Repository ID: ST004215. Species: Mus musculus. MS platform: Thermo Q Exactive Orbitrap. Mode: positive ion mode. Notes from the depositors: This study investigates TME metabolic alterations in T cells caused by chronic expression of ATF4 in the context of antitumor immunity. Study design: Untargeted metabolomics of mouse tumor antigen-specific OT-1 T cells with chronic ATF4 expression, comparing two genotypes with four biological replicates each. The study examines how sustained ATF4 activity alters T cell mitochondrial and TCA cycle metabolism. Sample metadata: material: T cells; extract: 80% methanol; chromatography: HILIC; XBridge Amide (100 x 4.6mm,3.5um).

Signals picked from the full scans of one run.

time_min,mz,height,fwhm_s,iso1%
1.72,156.113,1.8e4,21,-
1.72,150.102,1.7e4,12,-
1.75,132.085,8.4e4,7,-
1.75,134.108,7.2e4,50,-
1.75,154.086,5.2e4,63,-
1.75,132.111,5.2e4,21,-
1.75,157.133,3.3e4,87,-
1.75,255.170,1.9e4,24,-
1.78,82.052,2.8e5,126,-
1.78,87.100,1.5e5,83,-
1.78,195.076,3.1e4,82,-
1.78,198.131,1.6e4,40,-
1.81,118.091,7.2e4,73,-
1.81,91.058,4.9e4,82,-
1.81,112.076,3.5e4,82,-
1.81,251.150,3.0e4,83,-
1.81,168.102,1.9e4,26,-
1.81,188.092,1.8e4,21,-
1.81,60.056,1.6e4,12,-
1.83,199.107,1.6e5,116,12
1.83,138.066,7.0e4,95,-
1.83,192.102,2.9e4,87,-
1.83,65.019,1.7e4,19,-
1.86,170.117,5.2e4,52,-
1.86,95.024,5.2e4,85,-
1.86,126.074,3.5e4,83,-
1.86,130.050,3.5e4,82,-
1.86,132.142,3.4e4,29,-
1.86,162.091,1.9e4,34,-
1.86,216.122,1.8e4,31,-
1.89,192.039,2.3e4,71,-
1.92,154.122,2.7e4,83,-
1.92,188.825,2.6e4,55,-
1.92,150.091,1.9e4,26,-
1.92,243.133,1.8e4,77,-
1.92,187.086,1.7e4,63,-
1.95,156.102,4.0e4,85,-
1.95,104.053,3.4e4,40,-
1.95,183.149,2.9e4,85,-
1.95,82.065,2.0e4,47,-
1.95,199.039,1.8e4,29,-
1.95,207.124,1.7e4,61,-
1.98,76.039,3.7e5,128,-
1.98,144.065,5.3e4,85,-
1.98,118.083,5.0e4,63,-
1.98,167.081,4.8e4,83,-
1.98,172.133,3.2e4,82,-
1.98,118.092,3.0e4,49,-
1.98,316.919,2.4e4,71,-
1.98,169.061,2.4e4,70,-
1.98,145.076,1.6e4,45,-
2.01,132.097,2.5e5,19,-
2.01,218.943,2.4e5,70,-
2.01,138.938,1.6e5,73,-
2.01,100.076,1.5e5,98,-
2.01,84.044,5.8e4,75,-
2.01,114.055,5.4e4,102,-
2.01,174.112,3.7e4,87,-
2.01,133.079,2.9e4,73,-
2.01,179.081,2.4e4,78,-
2.01,152.107,1.9e4,10,-
2.01,136.021,1.8e4,31,-
2.01,71.068,1.6e4,43,-
2.03,97.040,1.9e5,126,-
2.03,128.082,1.3e5,128,-
2.03,127.087,8.6e4,129,-
2.03,128.107,4.7e4,78,-
2.03,233.128,4.6e4,85,-
2.03,220.941,3.5e4,70,-
2.03,240.134,3.0e4,75,-
2.03,201.123,2.2e4,77,-
2.03,122.924,1.7e4,10,-
2.03,223.107,1.6e4,30,-
2.06,163.133,1.0e5,66,-
2.06,180.159,4.0e4,70,-
2.06,166.093,3.4e4,17,-
2.06,236.915,2.8e4,69,-
2.06,142.122,2.7e4,82,-
2.06,172.851,2.6e4,63,-
2.06,180.076,2.6e4,83,-
2.09,86.060,1.3e5,122,-
2.12,132.121,4.3e4,24,-
2.12,142.086,3.0e4,85,-
2.12,172.097,2.9e4,82,-
2.12,184.133,2.1e4,59,-
2.15,155.081,8.6e4,304,-
2.15,215.102,2.3e4,75,-
2.15,256.165,1.9e4,77,-
2.18,72.044,1.6e4,47,-
2.24,168.113,1.7e4,40,-
2.27,136.050,2.6e4,82,-
2.27,272.185,2.0e4,77,-
2.27,320.716,1.8e4,38,-
2.29,132.097,2.0e5,38,-
2.29,183.076,3.9e4,83,-
2.32,123.092,7.3e4,59,-
2.32,170.129,1.9e4,54,-
2.32,179.092,1.8e4,66,-
2.32,156.113,1.7e4,37,-
2.32,222.123,1.6e4,19,-
2.35,205.170,2.9e5,23,14
2.35,202.969,1.6e5,75,-
2.35,191.154,1.2e5,23,-
2.35,146.019,9.6e4,90,-
2.35,176.139,8.3e4,59,-
2.35,156.042,7.7e4,30,-
2.35,146.117,4.1e4,64,-
2.35,214.118,4.0e4,83,-
2.35,336.192,3.3e4,57,-
2.35,193.145,3.2e4,59,-
2.35,284.972,2.9e4,54,-
2.35,166.093,2.4e4,10,-
2.35,241.169,2.1e4,26,-
2.35,210.087,2.0e4,71,-
2.35,221.201,1.7e4,24,-
2.35,230.810,1.7e4,24,-
2.38,140.068,6.9e4,30,-
2.38,208.108,4.9e4,82,-
2.38,272.150,4.8e4,56,-
2.38,207.185,3.8e4,31,-
2.38,219.185,3.4e4,30,-
2.38,193.170,2.2e4,38,-
2.38,249.123,1.7e4,14,-
2.41,137.107,7.5e4,83,-
2.41,173.140,2.7e4,56,-
2.41,157.108,1.8e4,71,-
2.44,132.085,4.7e4,17,-
2.44,244.119,4.4e4,21,-
2.44,231.137,3.7e4,7,-
2.44,273.134,3.1e4,10,-
2.44,179.154,2.8e4,52,-
2.47,186.995,5.9e4,73,-
2.47,81.047,2.4e4,47,-
2.47,173.071,1.9e4,78,-
2.50,166.097,3.5e5,49,-
2.50,319.166,5.4e4,11,-
2.50,140.001,2.0e4,30,-
2.50,124.091,1.7e4,16,-
2.50,184.045,1.6e4,19,-
2.53,165.051,2.9e5,102,10
2.53,181.028,2.7e5,110,-
2.53,104.992,2.4e5,71,-
2.53,178.122,8.9e4,70,-
2.53,129.139,7.8e4,16,-
2.53,190.097,7.1e4,12,-
2.53,132.121,4.9e4,19,-
2.53,241.049,4.3e4,59,-
2.53,213.113,4.3e4,61,-
2.53,158.165,4.3e4,82,-
2.53,237.979,2.4e4,52,-
2.53,277.104,2.3e4,10,-
2.53,138.055,2.3e4,78,-
2.53,338.160,2.3e4,16,-
2.53,147.162,2.0e4,12,-
2.53,224.088,1.8e4,12,-
2.53,206.027,1.8e4,9,-
2.53,204.102,1.6e4,12,-
2.56,198.209,1.3e5,7,-
2.56,183.124,4.7e4,56,-
2.56,200.023,3.3e4,18,-
2.56,183.061,3.0e4,44,-
2.56,222.005,2.3e4,66,-
2.56,203.223,2.3e4,10,-
2.56,197.001,2.2e4,14,-
2.56,233.078,2.1e4,33,-
2.56,94.930,2.0e4,24,-
2.56,174.055,1.6e4,52,-
2.59,81.047,2.1e4,26,-
2.62,142.061,1.6e4,35,-
2.64,141.066,6.0e4,85,-
2.67,513.252,4.0e5,7,30
2.67,475.296,3.6e5,7,31
2.67,132.097,2.3e5,35,-
2.67,533.350,1.4e5,9,37
2.67,591.403,1.3e5,7,-
2.67,497.278,1.1e5,7,-
2.67,551.208,1.0e5,7,-
2.67,535.234,9.0e4,7,-
2.67,158.081,3.6e4,83,-
2.67,658.325,3.1e4,10,-
2.67,168.077,2.8e4,83,-
2.67,115.050,2.4e4,82,-
2.67,228.232,2.2e4,68,-
2.67,122.071,1.8e4,24,-
2.67,148.116,1.7e4,21,-
2.70,206.077,9.0e4,88,-
2.70,225.072,3.7e4,44,-
2.70,655.314,3.0e4,7,-
2.70,182.032,2.4e4,70,-
2.70,105.110,1.7e4,16,-
2.70,183.091,1.7e4,14,-
2.73,672.341,7.0e4,12,-
2.73,132.119,4.4e4,26,-
2.73,508.318,3.4e4,10,-
2.76,387.136,4.1e4,7,-
2.79,403.110,4.2e4,7,-
2.79,214.180,2.0e4,10,-
2.82,389.094,5.4e4,7,-
2.82,373.120,4.7e4,7,-
2.82,673.343,2.0e4,9,-
2.85,223.155,2.1e4,58,-
2.88,132.121,3.0e4,26,-
2.88,132.061,1.7e4,16,-
2.91,695.356,4.6e5,9,40
2.91,637.302,3.7e5,7,38
2.91,72.702,3.2e5,5,-
2.91,132.097,1.9e5,27,-
2.91,659.285,1.1e5,7,-
2.91,668.309,9.8e4,7,-
2.91,628.193,5.4e4,7,-
2.91,83.063,4.8e4,18,-
2.91,214.155,2.6e4,9,-
2.91,152.118,2.1e4,38,-
2.91,216.122,1.9e4,42,-
2.91,199.001,1.8e4,17,-
2.94,554.175,1.1e5,7,-
2.94,72.701,9.6e4,7,-
2.94,722.508,6.6e4,7,-
2.94,704.331,5.4e4,9,-
2.96,670.326,4.0e5,7,-
2.96,701.407,8.2e4,9,-
2.99,663.451,9.2e4,15,-
2.99,583.376,6.3e4,7,63
3.02,392.254,3.9e5,8,-
3.02,228.196,3.4e5,7,-
3.02,244.191,3.2e5,7,-
3.02,339.202,1.8e5,8,-
3.02,226.180,1.7e5,7,-
3.02,354.336,1.2e5,12,-
3.02,314.269,1.1e5,10,-
3.02,537.535,8.2e4,10,-
3.05,226.118,1.7e5,67,-
3.05,350.327,1.6e5,8,-
3.05,784.530,1.3e5,8,-
3.05,352.320,1.2e5,7,-
3.05,182.092,9.2e4,13,-
3.05,117.066,8.4e4,17,-
3.05,145.133,8.1e4,236,-
3.05,169.097,7.3e4,131,-
3.05,175.086,7.0e4,41,-
3.05,112.050,6.9e4,273,-
3.05,94.064,5.4e4,13,-
3.08,85.502,3.6e5,7,-
3.08,407.301,3.4e5,13,27
3.08,493.338,3.4e5,7,29
3.08,394.352,3.0e5,7,-
3.08,67.042,2.2e5,53,-
3.08,361.233,2.1e5,10,-
3.08,449.348,1.7e5,12,-
3.08,438.378,1.7e5,7,-
3.08,291.192,1.7e5,7,-
3.08,98.571,1.7e5,7,-
3.08,421.317,1.6e5,13,-
3.08,356.279,1.4e5,7,-
3.08,207.113,1.3e5,76,-
3.08,131.081,1.1e5,20,-
3.08,143.081,1.0e5,286,-
3.08,390.239,9.9e4,10,-
3.08,87.718,9.5e4,8,-
3.08,87.716,9.3e4,7,-
3.08,226.155,9.2e4,27,-
3.08,162.076,8.6e4,50,-
3.08,171.076,7.7e4,12,-
3.08,209.103,7.2e4,85,-
3.08,225.123,6.9e4,32,-
3.08,153.066,6.2e4,37,-
3.08,96.044,6.2e4,98,-
3.08,228.134,6.1e4,32,-
3.08,67.029,5.8e4,299,-
3.10,428.356,4.6e5,10,28
3.10,400.324,4.5e5,5,-
3.10,520.507,1.7e5,12,-
3.10,336.326,1.5e5,8,-
3.10,413.255,1.5e5,5,-
3.10,646.612,1.2e5,7,-
3.10,566.550,1.2e5,8,-
3.10,415.281,1.0e5,7,-
3.10,126.066,7.9e4,12,-
3.10,98.060,4.1e4,24,-
3.10,160.097,3.6e4,50,-
3.13,809.563,2.1e5,10,37
3.13,635.366,2.0e5,5,-
3.13,468.388,1.7e5,7,-
3.13,648.627,1.2e5,7,-
3.13,195.113,7.3e4,38,-
3.13,197.092,4.4e4,123,-
3.13,200.139,3.7e4,24,-
3.16,479.359,4.1e5,8,24
3.16,163.112,2.2e5,7,-
3.16,577.371,1.7e5,7,-
3.16,556.441,1.6e5,7,-
3.16,256.227,1.5e5,7,-
3.16,274.084,1.2e5,5,-
3.16,113.071,9.3e4,133,-
3.16,409.174,5.9e4,7,-
3.16,359.164,5.1e4,7,-
3.16,207.088,4.3e4,37,-
3.16,241.049,3.8e4,34,-
3.19,267.123,3.0e5,8,-
3.19,800.386,2.5e5,7,60
3.19,344.262,1.9e5,7,-
3.19,418.222,1.4e5,10,-
3.19,394.316,8.9e4,10,-
3.19,407.265,7.5e4,15,-
3.19,506.275,5.8e4,8,-
3.19,364.232,4.9e4,8,-
3.19,109.076,4.1e4,34,-
3.19,183.076,3.9e4,32,-
3.22,309.228,4.4e5,7,-
3.22,292.202,3.1e5,7,-
3.22,330.157,2.1e5,7,-
3.22,350.254,1.2e5,5,-
3.22,332.206,6.0e4,14,-
3.22,512.193,5.0e4,19,-
3.22,188.128,4.8e4,32,-
3.22,272.186,4.8e4,12,-
3.22,263.081,4.5e4,7,-
3.22,219.185,3.7e4,24,-
3.22,123.092,3.7e4,29,-
3.24,250.178,3.0e5,8,-
3.24,286.249,1.9e5,8,-
3.24,437.373,1.6e5,8,-
3.24,374.243,1.5e5,7,-
3.24,279.093,9.6e4,7,-
3.24,211.169,8.1e4,10,-
3.24,269.175,4.9e4,15,-
3.24,200.184,4.8e4,10,-
3.24,262.165,4.5e4,15,-
3.24,229.180,4.5e4,10,-
3.24,233.117,4.0e4,7,-
3.24,170.092,3.5e4,26,-
3.24,117.074,3.4e4,26,-
3.27,384.772,3.2e5,8,59
3.27,418.185,2.7e5,7,-
3.27,337.223,1.9e5,7,-
3.27,132.097,1.7e5,31,-
3.27,274.165,1.3e5,7,-
3.27,252.136,9.9e4,7,-
3.27,432.296,9.5e4,7,-
3.27,409.342,7.8e4,5,-
3.27,505.243,5.7e4,12,-
3.27,585.268,5.3e4,8,-
3.27,246.170,5.2e4,16,-
3.27,508.254,4.2e4,12,-
3.27,211.108,3.9e4,27,-
3.27,137.107,3.7e4,27,-
3.27,268.150,3.5e4,7,-
3.27,216.159,3.0e4,7,-
3.27,240.134,2.8e4,22,-
3.27,189.102,2.5e4,15,-
3.27,161.107,2.5e4,12,-
3.30,234.149,9.8e4,32,-
3.30,439.115,6.8e4,7,-
3.30,320.206,5.5e4,12,-
3.30,132.085,4.1e4,29,-
3.30,203.139,4.0e4,26,-
3.30,231.134,4.0e4,7,-
3.30,536.249,3.9e4,9,-
3.30,132.121,3.8e4,10,-
3.33,441.130,4.2e5,9,21
3.33,699.404,2.2e5,7,-
3.33,222.055,1.1e5,107,-
3.33,425.157,6.6e4,9,-
3.33,385.163,4.3e4,14,-
3.33,457.327,4.3e4,7,-
3.33,496.218,3.9e4,12,-
3.33,201.168,3.5e4,9,-
3.33,288.253,3.3e4,9,-
3.33,327.216,2.9e4,14,-
3.33,186.087,2.3e4,17,-
3.33,76.076,2.3e4,14,-
3.36,522.269,7.0e4,14,-
3.36,313.237,4.8e4,16,-
3.36,95.024,4.4e4,32,-
3.36,178.123,3.9e4,22,-
3.36,231.124,2.8e4,21,-
3.36,110.060,2.5e4,16,-
3.36,177.102,2.5e4,19,-
3.36,82.042,2.3e4,16,-
3.39,401.159,2.4e5,17,30
3.39,186.149,1.3e5,209,-
3.39,207.159,1.1e5,7,-
3.39,123.081,1.1e5,21,-
3.39,224.185,8.2e4,10,-
3.39,180.102,7.5e4,9,-
3.39,329.136,7.3e4,12,-
3.39,200.103,7.2e4,121,-
3.39,501.353,6.1e4,14,-
3.39,131.129,5.9e4,133,-
3.39,181.122,5.7e4,19,-
3.39,255.159,5.1e4,14,-
3.39,371.242,5.1e4,14,-
3.39,353.232,5.0e4,12,-
3.39,234.917,4.7e4,31,-
3.39,434.181,4.6e4,17,-
3.39,231.113,4.3e4,24,-
3.39,119.048,4.2e4,17,-
3.39,121.084,4.1e4,31,-
3.39,170.117,3.5e4,22,-
3.39,231.143,3.4e4,29,-
